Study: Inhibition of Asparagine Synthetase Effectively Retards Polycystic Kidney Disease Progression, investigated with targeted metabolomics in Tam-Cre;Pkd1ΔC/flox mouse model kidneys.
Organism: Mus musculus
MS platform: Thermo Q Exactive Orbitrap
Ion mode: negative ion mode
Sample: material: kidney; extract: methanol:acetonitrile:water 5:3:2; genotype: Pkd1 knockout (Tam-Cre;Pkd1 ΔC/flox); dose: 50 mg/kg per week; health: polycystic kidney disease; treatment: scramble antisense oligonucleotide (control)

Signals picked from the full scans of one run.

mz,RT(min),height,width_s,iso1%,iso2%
325.078,2.14,1.7e5,1,-,-
351.217,2.14,1.4e5,4,-,-
309.207,2.14,1.0e5,6,-,-
384.175,2.14,7.4e4,9,-,-
445.200,2.15,7.2e5,1,-,-
431.184,2.15,6.1e5,1,26,-
420.250,2.15,3.8e5,1,-,-
374.245,2.15,3.2e5,1,24,-
640.292,2.15,2.9e5,4,34,-
357.247,2.15,2.2e5,11,-,-
253.123,2.15,2.1e5,1,-,-
814.561,2.15,1.9e5,16,-,-
207.139,2.15,1.8e5,3,-,-
299.223,2.15,1.5e5,2,-,-
243.160,2.15,1.3e5,2,-,-
222.077,2.15,1.3e5,1,-,-
219.103,2.15,1.2e5,1,-,-
421.156,2.15,9.8e4,1,-,-
93.824,2.15,9.8e4,3,-,-
503.163,2.15,8.8e4,8,-,-
341.252,2.15,6.7e4,2,-,-
371.244,2.15,5.7e5,1,24,-
285.207,2.15,3.9e5,2,-,-
434.266,2.15,3.9e5,1,-,-
106.041,2.15,3.5e5,1,-,-
83.025,2.15,3.2e5,1,-,-
313.238,2.15,2.2e5,3,-,-
169.123,2.15,1.5e5,4,-,-
207.106,2.15,1.4e5,4,-,-
119.035,2.15,1.0e5,24,-,-
351.188,2.15,9.5e4,6,-,-
372.139,2.15,8.0e4,8,-,-
249.150,2.15,7.6e4,1,-,-
853.579,2.15,6.8e4,5,-,-
459.202,2.15,7.8e5,1,29,-
117.929,2.15,7.7e5,2,-,-
245.103,2.16,6.9e4,10,-,-
241.181,2.16,5.5e5,2,22,-
839.486,2.16,1.1e5,1,-,-
106.041,2.17,4.2e5,2,-,-
736.519,2.17,1.2e5,1,-,-
219.088,2.17,8.9e4,17,-,-
565.396,2.17,8.7e4,1,-,-
541.305,2.17,8.4e4,1,-,-
427.182,2.17,2.3e5,8,-,-
321.063,2.17,2.0e5,1,-,-
419.283,2.17,2.0e5,9,-,-
631.516,2.17,1.5e5,1,-,-
523.295,2.17,1.4e5,1,-,-
421.148,2.17,1.2e5,3,-,-
405.286,2.17,1.2e5,6,-,-
536.406,2.17,9.2e4,5,-,-
185.155,2.17,7.6e4,9,-,-
306.197,2.18,7.4e5,14,-,-
429.180,2.18,6.9e5,14,19,13
443.196,2.18,5.4e5,12,16,-
383.175,2.18,5.3e5,14,-,-
389.274,2.18,4.9e5,11,-,-
611.402,2.18,3.9e5,8,50,-
451.291,2.18,3.4e5,11,-,-
446.170,2.18,3.1e5,5,-,-
413.166,2.18,2.7e5,3,-,-
403.252,2.18,2.5e5,9,25,-
405.268,2.18,2.1e5,12,-,-
343.267,2.18,1.9e5,9,-,-
815.487,2.18,1.8e5,1,57,-
404.292,2.18,1.6e5,6,-,-
253.181,2.18,1.5e5,2,-,-
293.176,2.18,1.5e5,2,-,-
307.078,2.18,1.2e5,1,-,-
780.592,2.18,1.1e5,2,-,-
489.147,2.18,9.9e4,6,-,-
495.300,2.18,9.6e4,9,-,-
515.236,2.18,8.7e4,2,-,-
688.581,2.18,8.6e4,5,-,-
391.270,2.18,7.6e4,7,-,-
533.393,2.18,7.2e4,3,-,-
436.282,2.18,7.1e4,8,-,-
389.341,2.18,7.0e4,2,-,-
335.223,2.18,7.0e4,8,-,-
194.082,2.18,5.3e5,1,-,-
96.168,2.18,3.4e5,2,-,-
405.304,2.18,2.5e5,10,-,-
297.171,2.18,1.7e5,1,-,-
965.428,2.18,1.6e5,1,-,-
407.283,2.18,1.5e5,6,-,-
96.279,2.18,1.4e5,1,-,-
289.087,2.18,8.7e4,1,-,-
283.155,2.18,8.1e4,1,-,-
433.263,2.18,7.7e4,5,-,-
427.190,2.18,7.1e4,7,-,-
136.863,2.18,6.7e4,10,-,-
403.325,2.19,5.1e5,20,-,-
366.163,2.19,3.2e5,11,30,21
375.309,2.19,3.1e5,15,-,-
509.261,2.19,2.3e5,6,-,-
574.451,2.19,1.5e5,1,-,-
779.590,2.19,1.2e5,4,-,-
547.422,2.19,1.1e5,8,-,-
654.360,2.19,1.0e5,2,-,-
593.390,2.19,9.7e4,3,-,-
161.100,2.19,8.4e4,3,-,-
534.354,2.19,7.5e4,8,-,-
285.083,2.19,7.5e4,7,-,-
778.514,2.19,6.4e5,1,-,-
566.346,2.19,5.7e5,3,32,-
417.268,2.19,2.7e5,9,-,-
412.171,2.19,2.6e5,9,-,-
327.218,2.19,2.2e5,2,-,-
368.219,2.19,2.0e5,8,-,-
638.277,2.19,1.2e5,2,-,-
93.501,2.20,1.4e5,2,-,-
652.383,2.20,1.3e5,4,-,-
267.197,2.20,1.1e5,3,-,-
815.564,2.20,1.1e5,12,-,-
387.276,2.20,9.4e4,5,-,-
241.217,2.20,8.4e4,9,-,-
160.936,2.20,7.8e4,3,-,-
525.434,2.20,2.3e5,1,56,-
653.359,2.20,1.7e5,5,-,-
390.276,2.20,1.3e5,6,-,-
556.318,2.20,8.9e4,3,-,-
941.427,2.20,8.6e4,1,-,-
384.177,2.20,8.1e4,2,-,-
307.194,2.20,7.7e5,14,-,-
311.223,2.20,4.3e5,2,26,-
91.022,2.20,2.1e5,3,-,-
97.328,2.20,2.1e5,5,-,-
617.482,2.20,1.9e5,7,48,-
488.895,2.20,1.9e5,1,-,-
457.211,2.20,1.2e5,6,-,-
478.873,2.20,8.7e4,1,-,-
510.263,2.20,8.5e4,6,-,-
281.249,2.20,7.2e4,9,-,-
525.310,2.20,7.0e4,6,-,-
428.874,2.21,7.1e5,1,-,-
430.871,2.21,5.4e5,1,-,-
426.877,2.21,4.0e5,1,-,-
257.212,2.21,3.7e5,2,22,-
432.868,2.21,3.3e5,1,-,-
474.879,2.21,3.1e5,1,-,-
791.487,2.21,2.6e5,2,41,-
476.876,2.21,2.6e5,1,-,-
318.905,2.21,2.2e5,1,-,-
381.195,2.21,2.2e5,8,-,-
490.892,2.21,1.8e5,1,-,-
421.299,2.21,1.8e5,5,-,-
521.387,2.21,1.7e5,11,-,-
316.908,2.21,1.6e5,1,-,-
378.301,2.21,1.2e5,8,-,-
501.344,2.21,9.9e4,1,-,-
418.271,2.21,7.4e4,8,-,-
403.289,2.21,6.6e5,16,-,-
389.292,2.21,5.7e5,8,-,-
391.289,2.21,3.6e5,8,-,-
225.150,2.21,3.4e5,2,-,-
269.212,2.21,3.3e5,2,-,-
367.161,2.21,2.5e5,12,-,-
450.297,2.21,2.4e5,6,-,-
339.236,2.21,1.8e5,11,-,-
93.824,2.21,1.4e5,4,-,-
687.578,2.21,1.4e5,5,-,-
363.185,2.21,1.2e5,5,-,-
201.077,2.21,6.9e4,3,-,-
315.254,2.22,4.1e5,2,-,-
353.207,2.22,3.1e5,11,-,-
579.357,2.22,2.4e5,19,-,-
90.946,2.22,1.9e5,1,-,-
385.260,2.22,1.3e5,3,-,-
299.223,2.22,1.2e5,2,-,-
373.278,2.22,8.4e4,5,-,-
917.427,2.22,1.1e5,2,-,-
452.294,2.22,7.3e4,9,-,-
587.472,2.23,4.2e5,1,-,-
90.834,2.23,3.8e5,2,-,-
412.172,2.23,2.1e5,3,-,-
307.200,2.23,2.0e5,14,-,-
93.824,2.23,1.2e5,3,-,-
427.201,2.23,9.3e4,9,-,-
677.449,2.23,8.4e4,4,-,-
160.038,2.23,8.1e4,5,-,-
127.040,2.23,8.1e4,4,-,-
812.536,2.23,3.2e5,8,18,-
249.150,2.23,2.9e5,1,-,-
96.392,2.23,1.8e5,2,-,-
183.139,2.23,1.5e5,2,-,-
408.269,2.23,1.5e5,3,-,-
136.863,2.23,1.5e5,2,-,-
342.175,2.23,1.4e5,3,-,-
766.538,2.23,8.4e4,3,-,-
98.025,2.23,8.4e4,2,-,-
136.893,2.23,7.5e4,4,-,-
736.491,2.23,6.8e4,4,-,-
233.155,2.24,4.2e5,1,-,-
767.487,2.24,3.4e5,2,52,-
611.037,2.24,3.2e5,1,-,-
597.021,2.24,2.8e5,1,-,-
389.331,2.24,1.9e5,7,-,-
594.881,2.24,1.3e5,5,-,-
725.996,2.24,1.2e5,6,-,-
819.549,2.24,7.5e4,6,-,-
315.197,2.24,7.2e4,1,-,-
645.532,2.25,3.5e5,1,-,-
88.167,2.25,3.0e5,2,-,-
388.155,2.25,1.9e5,1,-,-
375.306,2.25,1.8e5,12,-,-
88.279,2.25,1.2e5,2,-,-
611.330,2.25,1.1e5,2,-,-
612.386,2.25,8.3e4,6,-,-
126.965,2.25,7.7e5,48,-,-
352.202,2.25,4.8e5,2,-,-
786.529,2.25,3.2e5,6,-,-
243.197,2.25,2.6e5,2,-,-
419.151,2.25,2.2e5,21,-,-
81.020,2.25,2.0e5,4,-,-
747.518,2.25,1.9e5,7,62,-
855.318,2.25,1.9e5,1,-,-
256.236,2.25,1.7e5,4,-,-
579.412,2.25,1.6e5,1,-,-
788.544,2.25,1.5e5,8,63,-
151.006,2.25,1.5e5,4,-,-
137.892,2.25,1.4e5,5,-,-
712.487,2.25,1.4e5,3,-,-
93.725,2.25,1.4e5,2,-,-
838.559,2.25,1.3e5,7,49,-
430.215,2.25,1.3e5,4,-,-
760.513,2.25,1.1e5,8,-,-
613.559,2.25,8.5e4,5,-,-
773.533,2.25,7.9e4,3,-,-
744.194,2.26,2.4e5,4,64,35
469.283,2.26,2.2e5,15,-,-
835.532,2.26,2.1e5,9,70,-
875.493,2.26,2.0e5,9,47,-
724.988,2.26,1.8e5,1,90,-
806.498,2.26,1.6e5,8,74,-
855.503,2.26,1.5e5,1,-,-
96.615,2.26,1.4e5,2,-,-
724.485,2.26,1.2e5,6,-,-
581.874,2.26,9.0e4,3,-,-
90.059,2.26,7.9e4,5,-,-
240.059,2.26,7.4e5,4,9,-
97.328,2.26,2.3e5,4,-,-
136.863,2.26,1.8e5,2,-,-
297.280,2.26,1.5e5,6,-,-
316.075,2.26,1.4e5,5,-,-
93.021,2.26,1.3e5,2,-,-
614.358,2.26,1.2e5,3,-,-
788.520,2.26,1.0e5,3,-,-
93.001,2.26,7.2e4,3,-,-
132.868,2.27,7.0e5,46,-,-
743.487,2.27,3.9e5,2,51,-
103.004,2.27,3.5e5,42,-,-
749.166,2.27,3.2e5,4,-,-
99.926,2.27,3.1e5,4,-,-
743.194,2.27,3.0e5,4,-,-
225.062,2.27,2.1e5,3,-,-
383.280,2.27,1.3e5,1,-,-
134.897,2.27,1.1e5,5,-,-
160.936,2.27,1.0e5,3,-,-
172.991,2.27,9.1e4,4,-,-
74.991,2.27,8.8e4,2,-,-
136.893,2.27,8.2e4,2,-,-
343.177,2.27,7.3e4,2,-,-
272.231,2.27,2.6e5,2,-,-
325.079,2.27,2.0e5,1,-,-
831.503,2.27,1.6e5,1,68,-
899.493,2.27,1.1e5,5,76,-
287.223,2.27,1.1e5,3,-,-
624.203,2.27,1.0e5,1,-,-
389.254,2.27,7.9e4,4,-,-
257.103,2.27,7.2e4,5,-,-
786.508,2.28,4.9e5,18,-,-
295.228,2.28,4.0e5,2,-,-
327.254,2.28,3.4e5,2,23,-
551.362,2.28,1.1e5,14,-,-
199.061,2.28,8.9e4,10,-,-
185.082,2.28,8.5e4,2,-,-
93.824,2.28,8.2e4,1,-,-
766.539,2.28,7.8e4,3,-,-
242.176,2.28,7.6e4,2,-,-
297.047,2.28,7.2e5,5,-,-
166.994,2.28,2.8e5,31,-,-
224.028,2.28,2.3e5,3,-,-
255.088,2.28,1.4e5,2,-,-
723.497,2.28,1.1e5,7,-,-
568.362,2.28,1.0e5,1,-,-
213.077,2.28,7.5e4,2,-,-
112.988,2.29,2.5e5,7,-,-
136.863,2.29,2.1e5,2,-,-
750.164,2.29,1.9e5,2,-,-
150.009,2.29,1.8e5,3,-,-
298.047,2.29,1.6e5,5,-,-
99.020,2.29,1.3e5,3,-,-
299.044,2.29,1.3e5,6,-,-
308.198,2.29,1.2e5,18,-,-
903.524,2.29,9.7e4,11,-,-
712.988,2.29,8.5e4,1,-,-
194.049,2.29,8.2e4,5,-,-
765.508,2.29,7.9e4,4,-,-
229.108,2.29,7.2e4,2,-,-
399.275,2.29,1.7e5,2,-,-
809.515,2.29,1.3e5,5,-,-
671.465,2.29,1.1e5,4,-,-
131.035,2.29,1.0e5,6,-,-
761.581,2.29,7.3e4,3,-,-
589.469,2.29,6.8e4,4,-,-
83.025,2.29,6.5e5,1,-,-
85.501,2.29,2.3e5,1,-,-
93.949,2.29,1.1e5,2,-,-
653.358,2.29,9.8e4,7,-,-
227.015,2.29,9.4e4,4,-,-
834.577,2.30,2.6e5,1,-,-
277.184,2.30,8.4e4,6,-,-
327.180,2.30,8.4e4,4,-,-
291.200,2.30,7.3e4,3,-,-
455.277,2.30,6.6e4,6,-,-
860.593,2.30,3.5e5,1,-,-
91.058,2.30,3.0e5,2,-,-
99.926,2.30,2.7e5,1,-,-
134.866,2.30,2.6e5,10,-,-
319.228,2.30,1.9e5,1,-,-
91.170,2.30,1.4e5,3,-,-
408.269,2.30,1.3e5,9,-,-
599.508,2.30,1.0e5,5,-,-
257.103,2.30,8.5e4,2,-,-
197.155,2.31,1.7e5,3,-,-
160.937,2.31,1.7e5,2,-,-
425.364,2.31,1.6e5,6,-,-
379.244,2.31,9.5e4,2,-,-
486.704,2.31,9.4e4,2,-,-
245.067,2.31,7.2e4,2,-,-
134.047,2.31,1.2e5,15,-,-
118.918,2.31,1.0e5,11,-,-
723.479,2.31,9.2e4,6,-,-
764.518,2.31,7.7e4,3,-,-
83.025,2.32,6.3e5,1,-,-
136.863,2.32,2.0e5,1,-,-
469.292,2.32,1.4e5,2,-,-
115.051,2.32,7.9e4,1,-,-
373.045,2.32,7.0e4,1,-,-
533.352,2.32,3.5e5,31,-,-
375.278,2.32,2.3e5,9,-,-
341.270,2.32,1.4e5,2,-,-
71.014,2.32,1.0e5,13,-,-
726.500,2.32,9.6e4,4,-,-
417.172,2.32,9.6e4,5,-,-
740.524,2.32,9.6e4,5,-,-
724.988,2.32,9.3e4,4,-,-
259.082,2.32,7.9e4,6,-,-
471.264,2.32,7.4e4,4,-,-
407.265,2.33,6.3e5,21,-,-
389.293,2.33,5.6e5,29,-,-
594.377,2.33,2.1e5,9,-,-
368.193,2.33,1.3e5,3,-,-
283.228,2.33,9.3e4,2,-,-
805.578,2.33,8.6e4,2,-,-
135.042,2.33,6.8e4,3,-,-
787.511,2.33,2.6e5,9,-,-
404.328,2.33,1.5e5,13,-,-
97.947,2.33,1.4e5,2,-,-
293.212,2.33,1.3e5,4,-,-
527.253,2.33,1.2e5,2,-,-
719.466,2.33,1.1e5,15,-,-
677.449,2.33,9.5e4,6,-,-
491.359,2.33,4.4e5,1,24,-
907.534,2.33,4.1e5,2,56,-
186.158,2.33,2.3e5,1,-,-
344.175,2.33,1.8e5,5,-,-
527.450,2.33,1.3e5,3,-,-
565.466,2.34,4.5e5,1,56,-
470.261,2.34,3.3e5,13,-,-
97.328,2.34,2.3e5,3,-,-
541.375,2.34,2.1e5,2,-,-
526.203,2.34,1.5e5,11,-,-
401.141,2.34,1.2e5,11,-,-
933.534,2.34,1.1e5,9,-,-
191.181,2.34,1.1e5,1,-,-
93.824,2.34,8.6e4,2,-,-
390.276,2.34,8.4e4,4,-,-
169.051,2.34,8.4e4,4,-,-
127.040,2.34,8.0e4,8,-,-
160.943,2.34,7.5e4,4,-,-
299.259,2.34,7.4e4,2,-,-
669.298,2.34,6.6e4,1,-,-
387.294,2.34,1.1e5,15,-,-
363.254,2.34,1.0e5,1,-,-
236.971,2.34,6.9e4,2,-,-
285.244,2.35,1.8e5,3,-,-
168.989,2.35,8.9e4,9,-,-
515.235,2.35,8.2e4,3,-,-
426.187,2.35,3.1e5,9,-,-
129.056,2.35,2.3e5,22,-,-
585.529,2.35,2.1e5,3,-,-
88.391,2.35,1.4e5,2,-,-
345.168,2.35,1.1e5,3,-,-
927.525,2.36,9.9e4,8,-,-
199.007,2.36,8.5e4,5,-,-
618.485,2.36,7.5e4,6,-,-
171.066,2.36,7.4e4,2,-,-
852.575,2.36,7.0e4,3,-,-
